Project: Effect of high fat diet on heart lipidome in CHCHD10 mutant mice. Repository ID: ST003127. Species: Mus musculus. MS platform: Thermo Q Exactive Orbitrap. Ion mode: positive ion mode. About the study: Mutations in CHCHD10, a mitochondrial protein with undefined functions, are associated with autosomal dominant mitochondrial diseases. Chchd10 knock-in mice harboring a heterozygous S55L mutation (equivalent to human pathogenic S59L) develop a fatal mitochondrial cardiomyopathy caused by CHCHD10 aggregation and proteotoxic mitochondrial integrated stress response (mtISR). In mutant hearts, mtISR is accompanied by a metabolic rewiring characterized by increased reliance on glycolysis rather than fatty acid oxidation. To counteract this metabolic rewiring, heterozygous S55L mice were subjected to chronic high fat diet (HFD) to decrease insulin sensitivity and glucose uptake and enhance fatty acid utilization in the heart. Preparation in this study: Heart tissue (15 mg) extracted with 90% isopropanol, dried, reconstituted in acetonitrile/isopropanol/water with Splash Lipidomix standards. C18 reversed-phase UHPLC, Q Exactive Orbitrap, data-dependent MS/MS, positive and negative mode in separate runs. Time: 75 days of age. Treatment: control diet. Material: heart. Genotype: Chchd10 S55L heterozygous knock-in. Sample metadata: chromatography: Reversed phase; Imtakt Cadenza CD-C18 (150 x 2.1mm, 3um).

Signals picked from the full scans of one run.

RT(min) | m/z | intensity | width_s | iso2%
20.50 | 610.5399 | 1.3e8 | 9 | 9
20.50 | 615.4950 | 4.4e7 | 9 | 10
20.50 | 548.5395 | 3.7e7 | 9 | 8
20.50 | 566.5501 | 3.2e7 | 9 | 8
20.50 | 575.5025 | 1.7e7 | 11 | 12
20.50 | 588.5320 | 1.2e7 | 9 | 9
20.50 | 313.2730 | 1.0e7 | 9 | 2
20.54 | 636.5552 | 2.3e8 | 9 | 10
20.54 | 641.5101 | 6.9e7 | 8 | 10
20.54 | 657.4842 | 1.9e7 | 9 | 12
20.54 | 337.2730 | 1.7e7 | 9 | -
20.54 | 619.5287 | 1.5e7 | 8 | 10
20.54 | 339.2887 | 1.1e7 | 9 | 3
20.54 | 822.5991 | 1.0e7 | 9 | -
20.56 | 601.5181 | 2.1e7 | 9 | 9
20.58 | 782.6030 | 9.7e6 | 12 | 16
20.58 | 718.6096 | 9.4e6 | 11 | 12
20.60 | 592.5655 | 5.0e7 | 8 | 9
20.60 | 614.5474 | 1.8e7 | 8 | 9
20.60 | 798.5997 | 7.6e6 | 9 | -
20.62 | 574.5550 | 4.6e7 | 8 | 9
20.64 | 760.5842 | 9.5e6 | 13 | -
20.68 | 838.6280 | 1.2e7 | 16 | -
20.68 | 686.5707 | 6.8e6 | 12 | 14
20.70 | 835.6640 | 5.4e7 | 10 | 15
20.70 | 704.5578 | 6.9e6 | 9 | -
20.72 | 813.6830 | 8.6e8 | 10 | 15
20.72 | 790.6306 | 1.1e8 | 10 | 13
20.72 | 730.5733 | 2.5e7 | 10 | -
20.72 | 780.5894 | 2.2e7 | 9 | -
20.72 | 851.6377 | 7.7e6 | 10 | 25
20.74 | 816.6458 | 2.8e8 | 13 | 15
20.77 | 866.6609 | 7.1e6 | 9 | -
20.79 | 662.5710 | 1.2e7 | 10 | -
20.79 | 299.2575 | 7.6e6 | 9 | -
20.81 | 787.6677 | 9.6e8 | 9 | 14
20.81 | 605.5835 | 6.9e7 | 9 | 8
20.81 | 570.5463 | 1.9e7 | 9 | 7
20.81 | 552.6072 | 1.0e7 | 12 | 9
20.81 | 346.3326 | 8.8e6 | 9 | -
20.83 | 809.6491 | 7.1e7 | 12 | 14
20.83 | 825.6219 | 1.1e7 | 10 | 18
20.85 | 868.6769 | 1.0e7 | 11 | 17
20.91 | 756.5888 | 6.2e6 | 9 | -
20.93 | 842.6612 | 2.4e7 | 26 | 15
21.01 | 686.5710 | 1.9e7 | 8 | -
21.01 | 691.5265 | 9.4e6 | 8 | -
21.01 | 627.5347 | 6.3e6 | 8 | 11
21.05 | 758.2207 | 4.0e7 | 8 | 57
21.05 | 688.5862 | 1.4e7 | 9 | 13
21.05 | 562.5554 | 7.6e6 | 8 | 9
21.05 | 580.5656 | 7.3e6 | 8 | 10
21.05 | 564.6437 | 6.6e6 | 9 | 9
21.07 | 693.5416 | 6.3e6 | 9 | 11
21.09 | 774.5997 | 1.7e7 | 12 | 13
21.09 | 748.5842 | 7.3e6 | 9 | 11
21.11 | 816.7011 | 9.7e6 | 11 | 4
21.13 | 565.5662 | 2.0e8 | 9 | 8
21.13 | 666.6862 | 4.6e7 | 9 | 11
21.13 | 652.6706 | 1.9e7 | 9 | 10
21.13 | 587.5478 | 9.8e6 | 9 | 7
21.15 | 606.5819 | 7.3e6 | 11 | 11
21.17 | 832.6627 | 8.8e6 | 9 | 15
21.19 | 827.6988 | 6.4e6 | 15 | 18
21.21 | 830.6619 | 6.1e6 | 14 | -
21.22 | 789.6824 | 1.3e7 | 11 | 14
21.24 | 806.6467 | 1.1e7 | 8 | 14
21.26 | 784.6653 | 8.9e6 | 9 | 16
21.28 | 801.6832 | 2.0e8 | 9 | 14
21.28 | 823.6646 | 2.5e7 | 9 | 13
21.32 | 591.4952 | 1.0e7 | 10 | 8
21.32 | 341.3044 | 8.5e6 | 10 | 2
21.32 | 683.4999 | 8.0e6 | 9 | 18
21.34 | 662.5707 | 1.4e8 | 10 | -
21.34 | 617.5106 | 6.3e7 | 11 | 9
21.34 | 667.5259 | 3.7e7 | 10 | -
21.34 | 313.2731 | 3.2e7 | 10 | 2
21.34 | 586.5399 | 2.3e7 | 8 | -
21.34 | 633.4848 | 1.3e7 | 11 | 11
21.34 | 645.5445 | 1.1e7 | 7 | -
21.34 | 551.5028 | 1.0e7 | 10 | 7
21.34 | 688.5863 | 7.9e6 | 10 | 13
21.36 | 612.5555 | 2.1e8 | 10 | 10
21.36 | 577.5182 | 5.2e7 | 10 | 9
21.36 | 810.5983 | 8.8e6 | 5 | -
21.36 | 595.5291 | 8.5e6 | 10 | 10
21.36 | 760.5838 | 8.0e6 | 5 | -
21.36 | 629.5496 | 6.0e6 | 13 | 10
21.38 | 638.5710 | 2.8e8 | 10 | 11
21.38 | 339.2888 | 6.4e7 | 10 | 2
21.38 | 603.5338 | 4.3e7 | 10 | 9
21.38 | 621.5444 | 1.0e7 | 10 | 9
21.38 | 776.6514 | 7.5e6 | 10 | 17
21.40 | 643.5259 | 6.6e7 | 11 | -
21.40 | 659.5001 | 1.4e7 | 11 | 14
21.40 | 698.2537 | 9.2e6 | 10 | 49
21.50 | 669.5415 | 8.6e6 | 9 | -
21.52 | 594.5813 | 7.1e7 | 9 | 10
21.52 | 576.5708 | 6.9e7 | 9 | 9
21.52 | 664.5862 | 3.0e7 | 9 | 11
